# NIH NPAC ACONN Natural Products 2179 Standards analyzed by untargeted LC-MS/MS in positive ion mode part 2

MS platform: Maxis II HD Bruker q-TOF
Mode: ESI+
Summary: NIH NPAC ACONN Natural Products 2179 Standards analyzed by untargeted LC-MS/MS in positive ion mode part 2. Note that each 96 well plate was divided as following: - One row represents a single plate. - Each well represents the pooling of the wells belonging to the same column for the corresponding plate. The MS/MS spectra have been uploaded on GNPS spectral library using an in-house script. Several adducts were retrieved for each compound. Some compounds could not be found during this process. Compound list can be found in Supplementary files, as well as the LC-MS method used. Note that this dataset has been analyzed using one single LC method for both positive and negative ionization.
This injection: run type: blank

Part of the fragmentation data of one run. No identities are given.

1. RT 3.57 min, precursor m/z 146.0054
70.944|0.264, 77.964|0.323, 79.020|0.338, 86.002|0.349, 86.990|0.431, 87.931|0.244, 88.965|0.250, 90.941|0.231, 95.009|1.000, 95.999|0.662, 98.961|0.227, 100.861|0.133, 102.953|0.396, 104.012|0.373, 109.983|0.285, 116.008|0.288, 123.966|0.381, 124.935|0.177

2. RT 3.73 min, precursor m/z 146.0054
77.984|0.395, 79.020|0.150, 86.990|0.399, 90.947|0.245, 95.009|1.000, 95.998|0.448, 104.014|0.521, 124.980|0.098, 138.913|0.177

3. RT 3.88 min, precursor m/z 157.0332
74.936|0.037, 79.020|1.000, 80.023|0.050, 86.002|0.099, 86.992|0.041, 95.008|0.322, 95.998|0.055, 104.012|0.128

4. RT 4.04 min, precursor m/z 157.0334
77.985|0.034, 79.020|1.000, 86.004|0.057, 86.991|0.118, 92.951|0.045, 94.986|0.024, 95.008|0.141, 95.997|0.082, 104.008|0.029, 107.001|0.035, 108.010|0.032, 118.945|0.028, 124.996|0.027

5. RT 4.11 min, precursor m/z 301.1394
71.927|0.049, 118.925|0.023, 124.974|0.060, 129.021|0.044, 134.974|0.062, 135.966|0.043, 137.008|0.039, 161.098|0.026, 178.952|0.034, 188.976|0.042, 195.076|0.040, 245.083|0.109, 271.091|0.035, 283.254|0.030, 301.143|1.000

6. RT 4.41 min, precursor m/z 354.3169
75.019|0.196, 77.005|0.220, 79.020|1.000, 81.023|0.148, 89.038|0.177, 93.035|0.534, 95.015|0.247, 97.031|0.331, 99.061|0.092, 100.065|0.069, 101.042|0.167, 103.055|0.073, 113.076|0.107, 117.072|0.613, 127.092|0.089, 129.072|0.192, 131.051|0.085, 131.090|0.070, 132.088|0.090, 137.132|0.073, 145.069|0.094, 147.086|0.160, 201.175|0.099, 205.164|0.156, 223.085|0.108, 244.213|0.087, 285.265|0.136, 288.243|0.120, 295.296|0.158, 296.280|0.098, 311.273|0.076, 313.298|0.443, 331.225|0.223, 331.310|0.462, 332.318|0.108, 349.321|0.067

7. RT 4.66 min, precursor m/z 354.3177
73.045|0.088, 75.027|0.060, 77.003|0.077, 77.041|0.140, 79.020|1.000, 81.024|0.115, 85.049|0.059, 85.100|0.101, 93.033|0.100, 95.016|0.151, 95.083|0.085, 97.048|0.106, 99.060|0.070, 101.041|0.124, 111.045|0.087, 113.074|0.174, 117.073|0.093, 127.094|0.272, 129.072|0.080, 132.081|0.118, 139.147|0.122, 147.082|0.122, 151.107|0.070, 162.907|0.140, 174.989|0.109, 201.159|0.093, 235.251|0.144, 237.058|0.121, 261.227|0.080, 271.237|0.069, 289.260|0.091, 301.251|0.077, 303.217|0.159, 313.292|0.418, 314.293|0.097, 331.302|0.358

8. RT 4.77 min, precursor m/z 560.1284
74.042|0.009, 75.042|0.010, 91.056|0.010, 119.049|0.007, 214.175|0.007, 223.063|0.007, 227.035|0.018, 231.215|0.006, 259.815|0.015, 289.912|0.007, 300.373|0.008, 339.739|0.008, 346.988|0.012, 355.808|0.007, 359.051|0.008, 373.075|0.006, 466.661|0.009, 479.217|0.010, 501.226|0.005, 511.495|0.011, 542.487|0.006, 544.131|0.012, 560.134|1.000

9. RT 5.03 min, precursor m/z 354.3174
77.005|0.056, 77.040|0.117, 79.020|1.000, 91.053|0.065, 93.037|0.055, 95.015|0.097, 95.998|0.095, 97.028|0.076, 99.064|0.056, 107.059|0.094, 109.041|0.055, 111.059|0.043, 111.102|0.107, 113.043|0.088, 117.073|0.170, 127.092|0.076, 129.073|0.065, 131.088|0.042, 135.082|0.044, 140.088|0.082, 145.060|0.102, 147.086|0.170, 154.168|0.052, 166.988|0.044, 189.062|0.055, 215.182|0.050, 218.866|0.056, 221.229|0.105, 231.185|0.051, 271.243|0.042, 294.268|0.077, 301.293|0.096, 303.276|0.055, 313.251|0.041, 313.285|0.171, 331.300|0.220

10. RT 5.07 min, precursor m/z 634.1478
73.046|0.008, 214.955|0.008, 223.064|0.007, 225.039|0.007, 226.065|0.008, 227.037|0.006, 229.035|0.009, 302.062|0.008, 358.073|0.011, 625.028|0.007, 632.060|0.006, 634.153|1.000

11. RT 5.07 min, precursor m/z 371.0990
73.048|0.207, 91.057|0.509, 92.054|0.084, 97.029|0.040, 129.073|0.043, 147.059|0.064, 151.022|0.091, 151.044|0.054, 153.124|0.069, 167.055|0.119, 168.060|0.054, 172.080|0.039, 184.882|0.058, 225.044|0.494, 247.016|0.075, 250.966|0.067, 258.955|0.047, 266.959|0.052, 266.995|0.473, 268.823|0.077, 268.979|0.823, 269.978|0.205, 280.820|0.045, 281.030|0.043, 283.036|0.163, 283.250|0.050, 284.051|0.049, 285.010|1.000, 286.011|0.168, 287.016|0.120, 299.064|0.517, 303.014|0.096, 304.010|0.127, 339.040|0.123, 355.068|0.519, 356.061|0.142

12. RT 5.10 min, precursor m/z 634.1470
88.009|0.027, 131.069|0.032, 146.098|0.029, 163.988|0.020, 171.079|0.025, 173.107|0.041, 189.161|0.017, 217.046|0.018, 223.060|0.046, 223.221|0.030, 225.066|0.026, 226.048|0.021, 228.037|0.015, 243.121|0.015, 245.997|0.033, 252.879|0.019, 255.994|0.033, 278.057|0.016, 282.039|0.027, 283.260|0.019, 284.061|0.046, 309.189|0.018, 333.075|0.017, 350.907|0.027, 353.124|0.022, 357.071|0.046, 375.209|0.046, 377.307|0.021, 392.257|0.031, 465.311|0.018, 548.033|0.030, 575.218|0.021, 622.248|0.019, 625.151|0.016, 632.603|0.042, 634.150|1.000

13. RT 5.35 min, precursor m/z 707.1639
91.057|0.011, 223.064|0.005, 225.056|0.012, 227.040|0.006, 285.009|0.007, 287.007|0.007, 299.058|0.007, 300.060|0.009, 301.061|0.008, 302.063|0.005, 303.059|0.007, 357.070|0.015, 358.066|0.011, 359.066|0.007, 362.031|0.005, 373.098|0.010, 431.087|0.005, 707.171|1.000

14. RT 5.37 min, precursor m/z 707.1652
73.046|0.006, 91.058|0.007, 223.062|0.009, 225.038|0.008, 226.045|0.005, 287.008|0.005, 299.064|0.016, 300.061|0.006, 301.059|0.015, 302.059|0.007, 303.060|0.006, 357.068|0.009, 361.024|0.007, 372.100|0.006, 373.108|0.007, 433.089|0.005, 707.171|1.000

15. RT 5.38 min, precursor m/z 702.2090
73.046|0.192, 91.057|0.345, 149.045|0.130, 167.055|0.246, 207.032|0.056, 223.063|0.540, 224.064|0.063, 225.043|0.902, 226.044|0.130, 227.025|0.051, 227.042|0.061, 266.998|0.069, 268.978|0.046, 281.049|0.131, 283.032|0.102, 285.010|0.667, 286.010|0.136, 287.004|0.049, 297.083|0.166, 299.061|1.000, 300.061|0.228, 301.059|0.091, 303.021|0.108, 341.016|0.045, 342.998|0.072, 355.070|0.932, 356.071|0.190, 357.069|0.091, 359.030|0.524, 360.029|0.075, 371.101|0.569, 372.102|0.123, 373.090|0.079, 429.089|0.388, 430.090|0.086, 445.123|0.229

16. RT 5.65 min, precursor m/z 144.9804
94.071|0.072, 98.947|0.032, 105.041|0.038, 118.945|0.034, 121.945|0.141, 121.966|1.000, 122.963|0.060, 131.962|0.275

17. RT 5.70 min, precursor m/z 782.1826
73.047|0.006, 149.045|0.006, 223.060|0.006, 225.029|0.006, 227.046|0.006, 299.062|0.008, 300.063|0.008, 302.056|0.014, 303.057|0.009, 357.073|0.006, 358.061|0.009, 361.036|0.008, 372.114|0.006, 373.077|0.007, 432.093|0.008, 782.189|1.000

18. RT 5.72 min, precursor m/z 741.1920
73.045|0.170, 91.056|0.203, 147.066|0.105, 149.044|0.269, 165.079|0.071, 167.055|0.646, 168.059|0.100, 225.043|0.302, 226.044|0.051, 239.095|0.117, 240.094|0.057, 241.093|0.075, 281.053|0.157, 282.053|0.046, 283.026|0.056, 285.010|0.188, 299.063|1.000, 300.062|0.271, 326.971|0.049, 341.017|0.061, 343.014|0.055, 344.976|0.192, 345.987|0.044, 355.067|0.136, 359.031|0.350, 360.026|0.114, 361.024|0.052, 415.039|0.118, 416.038|0.131, 417.039|0.053, 418.993|0.049, 429.085|0.077, 430.089|0.067, 503.110|0.116, 504.103|0.078, 739.512|0.043

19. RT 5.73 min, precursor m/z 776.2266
73.046|0.299, 91.057|0.346, 109.068|0.075, 149.044|0.124, 167.055|0.436, 207.033|0.057, 223.063|0.316, 224.068|0.059, 225.043|0.760, 226.044|0.121, 227.041|0.128, 239.095|0.080, 267.000|0.092, 281.050|0.142, 283.034|0.073, 285.009|0.545, 286.010|0.151, 287.008|0.093, 297.082|0.141, 299.063|1.000, 300.061|0.285, 301.059|0.106, 303.020|0.070, 355.069|0.923, 356.068|0.242, 357.068|0.147, 359.027|0.459, 360.029|0.111, 371.101|0.515, 372.105|0.137, 373.079|0.065, 429.089|0.291, 430.087|0.066, 445.121|0.189, 446.124|0.071, 503.105|0.084

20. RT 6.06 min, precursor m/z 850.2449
73.045|0.148, 91.057|0.292, 149.045|0.116, 167.055|0.199, 207.031|0.045, 223.064|0.284, 224.063|0.075, 225.044|0.431, 226.043|0.061, 227.041|0.043, 239.095|0.096, 266.997|0.078, 281.051|0.113, 285.009|0.494, 286.011|0.092, 297.084|0.119, 299.062|0.924, 300.062|0.182, 301.059|0.089, 303.019|0.089, 341.019|0.057, 355.071|1.000, 356.070|0.308, 357.068|0.085, 359.029|0.472, 360.031|0.112, 361.025|0.063, 371.102|0.655, 372.104|0.172, 373.086|0.118, 429.091|0.309, 430.090|0.099, 445.123|0.277, 446.122|0.079, 447.121|0.055, 503.108|0.051

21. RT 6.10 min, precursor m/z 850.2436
73.046|0.275, 91.057|0.432, 109.066|0.072, 149.045|0.175, 167.055|0.368, 168.054|0.055, 223.063|0.406, 225.042|0.647, 226.043|0.125, 227.022|0.087, 239.093|0.059, 266.997|0.083, 268.976|0.085, 281.052|0.216, 283.031|0.105, 285.008|0.711, 286.006|0.087, 287.007|0.066, 297.085|0.092, 299.062|1.000, 300.059|0.243, 301.058|0.162, 303.019|0.121, 341.022|0.061, 355.070|0.916, 356.069|0.280, 357.065|0.087, 359.026|0.531, 360.028|0.119, 361.018|0.086, 371.101|0.480, 372.100|0.175, 373.096|0.102, 429.090|0.343, 430.090|0.078, 445.119|0.215

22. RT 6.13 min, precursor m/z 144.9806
80.940|0.029, 98.947|0.119, 103.955|0.063, 121.966|1.000, 122.969|0.118, 131.961|0.210

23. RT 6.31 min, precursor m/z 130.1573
111.958|0.114, 130.159|1.000

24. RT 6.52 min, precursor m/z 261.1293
102.943|0.036, 106.074|0.035, 107.046|0.037, 109.068|0.038, 116.971|0.090, 128.062|0.034, 129.072|0.038, 132.943|0.054, 133.976|0.043, 144.056|0.029, 146.095|0.053, 152.984|0.075, 155.962|0.082, 159.899|0.030, 160.046|0.039, 161.098|0.029, 162.980|0.049, 164.108|0.055, 170.995|0.167, 172.988|0.047, 176.076|0.072, 180.991|0.063, 187.024|0.061, 188.990|0.047, 194.015|0.104, 203.010|0.070, 210.879|0.046, 215.892|0.065, 219.125|0.028, 228.896|0.060, 233.894|0.032, 251.917|0.033, 261.131|1.000

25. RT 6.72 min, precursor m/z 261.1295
79.021|0.049, 92.948|0.065, 93.034|0.065, 105.066|0.047, 110.958|0.069, 128.059|0.110, 131.086|0.059, 132.056|0.041, 133.067|0.057, 133.972|0.023, 149.062|0.035, 150.095|0.047, 152.986|0.037, 154.947|0.053, 156.048|0.074, 156.964|0.030, 168.981|0.045, 170.962|0.035, 170.995|0.208, 172.975|0.032, 174.104|0.042, 176.040|0.064, 180.992|0.042, 194.011|0.069, 202.132|0.053, 227.055|0.044, 228.886|0.035, 230.874|0.104, 233.899|0.060, 238.000|0.035, 238.872|0.068, 245.153|0.050, 246.901|0.055, 247.157|0.038, 256.885|0.077, 261.131|1.000

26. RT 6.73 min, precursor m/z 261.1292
91.054|0.054, 92.946|0.033, 105.044|0.039, 105.064|0.039, 107.053|0.033, 116.974|0.034, 121.066|0.044, 122.058|0.037, 128.061|0.032, 133.062|0.041, 140.931|0.049, 142.921|0.034, 143.067|0.036, 143.942|0.055, 145.066|0.048, 151.109|0.052, 152.988|0.050, 160.083|0.039, 161.102|0.037, 162.950|0.035, 162.981|0.036, 170.956|0.038, 170.995|0.253, 174.068|0.063, 178.095|0.040, 189.004|0.063, 192.871|0.074, 200.079|0.087, 204.011|0.057, 206.077|0.049, 210.873|0.035, 215.896|0.035, 217.163|0.052, 233.899|0.065, 246.065|0.067, 261.131|1.000

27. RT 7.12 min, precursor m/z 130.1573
118.967|0.079, 130.158|1.000

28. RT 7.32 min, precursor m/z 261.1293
90.971|0.048, 91.052|0.036, 93.070|0.047, 109.051|0.027, 117.053|0.033, 119.044|0.037, 123.038|0.052, 128.063|0.038, 131.085|0.041, 133.065|0.041, 133.101|0.065, 146.060|0.043, 147.084|0.076, 152.991|0.123, 155.058|0.092, 156.948|0.042, 161.086|0.041, 165.109|0.032, 166.953|0.053, 170.992|0.185, 172.005|0.026, 172.044|0.066, 172.984|0.028, 173.085|0.024, 178.122|0.037, 189.005|0.120, 193.048|0.025, 194.011|0.033, 201.124|0.034, 220.171|0.057, 220.865|0.036, 228.064|0.042, 228.890|0.030, 233.882|0.025, 256.881|0.051, 261.131|1.000

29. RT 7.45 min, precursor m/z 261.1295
87.041|0.022, 91.049|0.033, 93.005|0.043, 93.955|0.046, 102.944|0.037, 115.052|0.048, 116.971|0.036, 121.060|0.037, 122.057|0.036, 126.967|0.070, 133.064|0.025, 146.070|0.038, 147.081|0.030, 153.999|0.049, 154.948|0.017, 155.060|0.021, 161.105|0.051, 170.995|0.304, 175.027|0.023, 189.087|0.051, 190.983|0.024, 191.111|0.035, 194.016|0.055, 205.076|0.031, 220.137|0.037, 226.251|0.059, 230.865|0.044, 233.895|0.021, 238.876|0.046, 244.014|0.028, 261.132|1.000

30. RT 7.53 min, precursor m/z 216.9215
80.947|1.000, 105.058|0.156

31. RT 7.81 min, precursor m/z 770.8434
90.976|0.469, 158.964|0.458, 226.951|1.000, 294.940|0.103, 362.927|0.380, 363.929|0.020, 430.913|0.327, 431.916|0.025, 498.903|0.079, 566.889|0.044, 634.874|0.024

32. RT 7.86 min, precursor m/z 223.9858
79.020|0.174, 85.942|0.075, 93.068|0.070, 96.937|0.112, 101.954|0.124, 102.951|0.104, 114.949|0.428, 116.967|0.071, 117.978|0.095, 122.917|0.092, 124.938|0.374, 126.970|0.159, 131.951|0.097, 131.973|0.073, 132.958|1.000, 133.960|0.200, 137.964|0.292, 141.935|0.085, 141.957|0.098, 142.951|0.336, 151.957|0.082, 152.964|0.151, 154.910|0.086, 154.945|0.342, 155.975|0.753, 156.962|0.337, 156.982|0.116, 159.947|0.126, 162.943|0.117, 165.969|0.073, 166.960|0.111, 172.956|0.106, 177.955|0.175, 182.961|0.081, 200.948|0.090, 200.974|0.179

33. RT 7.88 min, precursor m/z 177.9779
72.938|0.044, 79.021|0.233, 84.947|0.059, 84.959|0.083, 90.947|0.163, 91.054|1.000, 99.905|0.041, 100.948|0.039, 101.944|0.046, 108.956|0.114, 118.919|0.059, 118.942|0.048, 118.966|0.096, 119.048|0.123, 119.932|0.076, 120.082|0.044, 120.942|0.045, 120.965|0.042, 123.928|0.046, 126.007|0.078, 127.975|0.069, 128.006|0.066, 128.936|0.076, 129.964|0.044, 130.934|0.041, 133.965|0.094, 134.954|0.521, 136.915|0.052, 138.937|0.040, 149.993|0.069, 150.950|0.086, 151.969|0.053, 152.970|0.197, 153.960|0.064, 156.962|0.048, 167.087|0.046

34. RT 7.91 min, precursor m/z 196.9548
69.933|0.064, 72.937|0.243, 79.019|0.300, 79.994|0.040, 84.934|0.078, 84.956|0.119, 88.953|0.105, 90.942|0.105, 97.004|0.091, 100.916|0.110, 105.044|0.087, 109.961|0.104, 110.975|0.097, 115.965|0.042, 118.978|0.033, 119.930|0.048, 122.966|0.074, 129.966|0.081, 130.930|0.063, 131.907|0.065, 132.950|0.156, 133.909|0.115, 134.955|1.000, 138.950|0.046, 142.949|0.066, 150.954|0.412, 152.969|0.188, 155.949|0.072, 157.008|0.057, 169.926|0.073, 170.951|0.056, 173.958|0.045, 180.938|0.078, 181.982|0.093, 186.934|0.073

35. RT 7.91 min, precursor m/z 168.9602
71.929|0.087, 72.936|0.400, 87.905|0.110, 89.940|0.121, 90.903|1.000, 90.948|0.326, 99.004|0.113, 100.998|0.112, 102.996|0.115, 108.913|0.241, 108.961|0.161, 109.013|0.097, 112.956|0.102, 117.910|0.121, 118.909|0.075, 120.912|0.127, 120.941|0.080, 122.972|0.114, 124.999|0.138, 125.972|0.132, 126.925|0.216, 127.977|0.078, 130.011|0.136, 135.926|0.082, 136.919|0.092, 138.944|0.092, 140.994|0.172, 142.956|0.094, 143.000|0.082, 143.992|0.092, 145.991|0.123, 148.978|0.083, 153.893|0.671, 157.956|0.111, 159.004|0.661, 160.925|0.075

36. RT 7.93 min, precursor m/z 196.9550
76.932|0.047, 77.935|0.233, 78.994|0.085, 87.906|0.072, 88.914|0.081, 90.948|0.107, 100.907|0.078, 100.930|0.068, 102.952|0.135, 104.903|0.076, 106.992|0.091, 108.079|0.085, 112.921|0.094, 118.922|0.043, 120.942|0.073, 121.940|0.050, 125.001|0.128, 127.969|0.058, 130.933|0.037, 130.963|0.038, 133.918|0.082, 134.922|0.072, 134.956|1.000, 136.890|0.046, 150.953|0.162, 152.965|0.247, 166.980|0.052, 168.958|0.048, 170.960|0.075, 173.944|0.094, 174.979|0.201, 178.944|0.057, 187.001|0.052

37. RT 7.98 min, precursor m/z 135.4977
70.957|0.166, 72.936|0.181, 74.937|0.081, 78.015|0.373, 86.990|1.000, 87.906|0.375, 88.953|0.091, 88.977|0.062, 89.938|0.063, 90.947|0.563, 95.008|0.650, 95.998|0.967, 97.006|0.382, 102.950|0.112, 104.012|0.586, 105.915|0.165, 106.960|0.096, 108.956|0.349, 111.021|0.255, 113.962|0.175, 116.908|0.430, 120.940|0.155, 126.968|0.076, 127.950|0.100, 132.925|0.133

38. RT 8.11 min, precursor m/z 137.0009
72.925|0.024, 72.938|0.032, 77.988|0.281, 78.011|0.032, 78.086|0.024, 78.989|0.095, 80.979|0.052, 86.002|0.196, 86.992|0.934, 87.928|0.024, 87.996|0.090, 90.018|0.038, 95.008|1.000, 95.999|0.885, 97.002|0.027, 98.992|0.022, 100.933|0.024, 100.980|0.033, 102.955|0.024, 104.014|0.300, 105.017|0.049, 108.013|0.029, 116.007|0.131, 118.993|0.022, 120.966|0.021, 124.017|0.021, 125.014|0.060

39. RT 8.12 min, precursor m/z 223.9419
72.937|0.118, 79.021|0.148, 87.900|0.089, 89.940|0.086, 90.948|0.204, 91.052|0.056, 101.937|0.046, 103.974|0.055, 118.923|0.193, 118.941|0.115, 118.999|0.095, 119.930|0.098, 121.987|0.055, 125.966|0.078, 128.938|0.057, 131.949|0.094, 133.948|0.146, 134.956|1.000, 134.992|0.068, 136.934|0.197, 137.009|0.144, 138.947|0.106, 143.982|0.065, 150.950|0.365, 151.963|0.087, 152.967|0.804, 153.964|0.052, 154.947|0.083, 154.986|0.105, 155.024|0.060, 159.916|0.067, 168.962|0.047, 170.013|0.044, 181.933|0.072, 196.958|0.153, 213.962|0.046

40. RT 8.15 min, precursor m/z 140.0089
77.995|0.118, 78.960|0.161, 78.995|0.365, 80.952|0.175, 80.993|0.193, 87.004|0.196, 88.951|0.169, 88.989|0.094, 93.953|0.158, 97.006|1.000, 98.971|0.172, 98.999|0.786, 101.993|0.209, 108.962|0.069, 116.962|0.188, 117.014|0.285, 122.973|0.194, 124.964|0.138, 134.959|0.132
